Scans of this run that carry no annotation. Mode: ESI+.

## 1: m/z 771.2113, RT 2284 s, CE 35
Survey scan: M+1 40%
271.073/100.0

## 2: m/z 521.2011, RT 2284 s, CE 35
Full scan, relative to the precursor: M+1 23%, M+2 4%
345.321/100.0  503.214/36.9  359.266/23.5  273.247/22.7  502.294/15.7  371.172/15.5  341.199/11.6  389.203/11.1  477.237/8.3  446.290/7.0

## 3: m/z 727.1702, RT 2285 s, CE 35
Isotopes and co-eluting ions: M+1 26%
317.127/100.0  479.088/63.5  565.090/16.8  359.138/7.6  547.253/6.2  302.126/2.0

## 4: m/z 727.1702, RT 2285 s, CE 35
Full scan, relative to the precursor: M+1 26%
317.144/100.0  479.145/51.9  318.135/47.9  480.179/37.5  565.168/14.5  566.126/11.2  359.132/6.7  547.241/5.0  548.227/4.5  360.177/4.2

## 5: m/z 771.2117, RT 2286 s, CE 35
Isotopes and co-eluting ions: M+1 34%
271.079/100.0

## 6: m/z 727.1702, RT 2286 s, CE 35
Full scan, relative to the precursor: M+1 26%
317.122/100.0  318.135/79.1  480.134/63.2  481.122/51.6  319.210/39.3  479.159/34.2  566.172/18.9  567.232/14.9  360.140/7.1  565.074/7.1

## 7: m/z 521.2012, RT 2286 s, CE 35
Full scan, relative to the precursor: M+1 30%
345.315/100.0  503.279/58.4  389.158/29.2  359.281/28.4  273.054/27.3  371.105/22.9  502.298/20.0  341.192/11.1  315.166/11.0  511.361/9.5

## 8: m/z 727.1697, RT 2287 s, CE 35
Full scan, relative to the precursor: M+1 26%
317.125/100.0  479.187/66.8  565.121/18.6  359.137/7.2  547.171/6.6  302.165/2.7  529.123/2.0

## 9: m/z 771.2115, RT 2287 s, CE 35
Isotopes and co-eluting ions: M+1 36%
271.122/100.0

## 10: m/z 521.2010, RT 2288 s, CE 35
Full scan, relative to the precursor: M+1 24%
345.264/100.0  503.265/56.0  389.256/30.9  359.247/28.6  371.274/20.2  502.341/18.7  341.195/18.0  273.126/15.7  315.201/10.4  436.409/7.8

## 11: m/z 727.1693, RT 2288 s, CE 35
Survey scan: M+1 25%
317.107/100.0  479.084/65.7  565.161/16.4  547.243/6.5  359.239/5.9  302.088/2.6

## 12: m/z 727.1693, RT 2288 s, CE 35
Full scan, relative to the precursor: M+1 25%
317.125/100.0  479.131/66.7  565.075/18.9  359.180/8.2  547.186/6.9  318.132/6.7  480.110/6.5  566.139/2.2  461.160/2.1  302.141/2.1

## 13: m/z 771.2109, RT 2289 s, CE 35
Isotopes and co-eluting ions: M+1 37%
271.065/100.0

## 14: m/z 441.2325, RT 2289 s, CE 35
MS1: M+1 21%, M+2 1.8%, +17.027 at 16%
308.751/100.0  278.914/38.7  146.961/36.2  423.242/29.1  422.239/27.4  397.110/26.6  128.836/19.4  332.318/15.0  192.102/6.6  375.363/6.4

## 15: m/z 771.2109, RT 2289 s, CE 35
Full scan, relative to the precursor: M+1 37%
271.081/100.0  272.080/13.4

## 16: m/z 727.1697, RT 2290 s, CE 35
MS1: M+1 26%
317.105/100.0  479.086/62.0  565.127/17.2  547.204/8.4  359.094/7.5  302.052/2.1

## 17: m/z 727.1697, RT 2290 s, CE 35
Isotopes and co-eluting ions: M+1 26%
317.098/100.0  479.147/70.6  565.096/19.7  359.190/7.8  480.088/7.2  547.266/7.1  318.113/7.0  302.121/2.7  566.080/2.6  461.211/2.2

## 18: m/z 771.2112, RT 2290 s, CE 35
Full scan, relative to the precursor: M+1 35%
271.095/100.0

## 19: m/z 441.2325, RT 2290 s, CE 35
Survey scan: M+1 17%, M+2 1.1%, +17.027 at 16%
308.862/100.0  146.909/65.0  279.124/25.9  129.011/18.0  397.083/16.5  423.307/14.9  422.131/14.7  308.010/13.6  295.197/8.9  278.213/7.9

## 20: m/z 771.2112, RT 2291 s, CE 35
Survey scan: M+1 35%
271.071/100.0  272.133/11.8

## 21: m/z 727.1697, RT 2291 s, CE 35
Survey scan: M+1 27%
317.184/100.0  479.097/63.1  565.157/16.2  359.180/7.2  547.199/7.1  302.128/2.4

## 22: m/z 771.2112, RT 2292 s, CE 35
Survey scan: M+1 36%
271.055/100.0

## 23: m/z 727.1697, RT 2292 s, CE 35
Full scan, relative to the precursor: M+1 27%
317.135/100.0  479.120/69.6  565.096/20.1  359.233/7.3  318.187/7.3  480.129/6.8  547.205/6.4  566.074/2.6  302.117/2.4

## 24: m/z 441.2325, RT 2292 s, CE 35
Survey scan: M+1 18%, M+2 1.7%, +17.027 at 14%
309.004/100.0  146.891/62.0  279.097/28.9  308.155/24.0  423.194/19.4  129.100/15.0  397.182/10.5  422.112/9.8  278.218/7.8  295.236/5.8

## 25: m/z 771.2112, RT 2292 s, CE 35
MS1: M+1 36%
271.106/100.0  272.089/13.1

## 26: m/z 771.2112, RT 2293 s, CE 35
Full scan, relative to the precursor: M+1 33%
271.105/100.0

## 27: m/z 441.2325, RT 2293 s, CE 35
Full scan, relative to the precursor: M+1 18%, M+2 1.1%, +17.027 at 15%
308.953/100.0  146.898/70.9  308.172/24.5  278.957/22.7  129.018/18.0  423.252/14.3  294.928/11.5  422.183/11.0  397.153/7.1  278.133/6.8

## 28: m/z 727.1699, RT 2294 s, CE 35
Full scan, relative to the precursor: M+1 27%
317.105/100.0  479.106/70.4  565.074/20.7  547.237/7.8  359.175/7.7  318.133/4.6  480.219/4.6  302.149/2.3  461.264/2.1

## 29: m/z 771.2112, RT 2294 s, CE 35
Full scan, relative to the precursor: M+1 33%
271.080/100.0  272.151/18.3

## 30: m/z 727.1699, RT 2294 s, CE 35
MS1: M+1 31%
317.101/100.0  479.144/60.3  565.183/14.2  547.266/6.5  359.235/6.1  302.046/2.8

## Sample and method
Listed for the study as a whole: Petroselinum crispum, blank sample
Mass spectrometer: LTQ-FT (Thermo Fisher Scientific)
Run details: treatment: cultivation shelf grown; organism: Petroselinum crispum; tissue: shoot; cultivar: Paramount
Dataset: LC-MS analysis of parsley
